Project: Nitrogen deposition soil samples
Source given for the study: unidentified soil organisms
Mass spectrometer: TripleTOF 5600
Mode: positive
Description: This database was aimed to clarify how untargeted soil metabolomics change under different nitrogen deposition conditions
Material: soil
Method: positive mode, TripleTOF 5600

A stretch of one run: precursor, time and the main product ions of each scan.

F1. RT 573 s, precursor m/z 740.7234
{"mz": [381.384, 431.173, 645.620, 646.625, 663.641, 663.664, 681.631, 681.661, 722.609, 723.532], "relInt": [18, 15, 100, 10, 8, 8, 38, 62, 15, 15]}

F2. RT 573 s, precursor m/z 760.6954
{"mz": [355.298, 384.327, 401.355, 665.600, 666.614, 683.595, 701.614], "relInt": [6, 39, 36, 100, 6, 22, 47]}

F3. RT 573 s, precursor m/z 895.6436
{"mz": [116.971, 195.036, 384.325, 401.361, 665.610, 683.589, 683.602, 701.628, 860.641, 895.653], "relInt": [11, 100, 11, 11, 40, 8, 14, 26, 9, 32]}

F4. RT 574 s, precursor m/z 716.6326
{"mz": [382.313, 384.333, 399.346, 401.358, 663.478, 663.583, 680.617, 681.591, 698.549, 699.606], "relInt": [9, 15, 13, 10, 8, 49, 10, 100, 8, 57]}

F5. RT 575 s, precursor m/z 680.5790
{"mz": [381.378, 436.374, 644.606, 645.448, 645.578, 645.627, 662.587, 662.633, 663.644, 680.579], "relInt": [43, 23, 23, 25, 24, 100, 28, 95, 48, 21]}

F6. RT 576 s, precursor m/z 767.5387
{"mz": [381.369, 413.289, 423.348, 423.364, 680.552, 731.569, 731.639, 749.551, 750.528, 767.536], "relInt": [37, 19, 19, 19, 33, 26, 17, 17, 26, 100]}

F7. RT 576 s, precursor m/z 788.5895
{"mz": [441.370, 693.619, 693.641, 701.600, 701.628, 711.659, 729.642, 753.560, 770.555, 771.550], "relInt": [48, 52, 26, 43, 26, 35, 57, 71, 100, 82]}

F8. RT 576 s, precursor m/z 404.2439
{"mz": [91.054, 105.068, 107.049, 121.063, 133.064, 135.080, 145.068, 147.081, 163.075, 181.088], "relInt": [31, 40, 99, 31, 100, 30, 18, 68, 96, 24]}

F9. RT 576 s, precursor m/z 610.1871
{"mz": [221.084, 267.000, 298.316, 311.263, 355.073, 395.366, 413.378, 575.463, 592.455, 610.182], "relInt": [8, 14, 7, 7, 30, 66, 100, 9, 10, 14]}

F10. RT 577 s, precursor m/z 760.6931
{"mz": [384.328, 401.353, 665.596, 683.606, 701.619], "relInt": [39, 37, 100, 26, 57]}

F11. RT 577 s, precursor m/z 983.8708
{"mz": [337.273, 384.311, 384.332, 401.349, 665.592, 683.593, 947.876, 965.835, 965.878, 983.867], "relInt": [6, 6, 20, 29, 100, 15, 4, 13, 8, 84]}

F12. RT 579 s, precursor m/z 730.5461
{"mz": [384.328, 401.357, 402.351, 413.356, 550.479, 568.501, 667.602, 667.621, 694.629, 730.556], "relInt": [21, 17, 14, 14, 32, 23, 13, 12, 100, 28]}
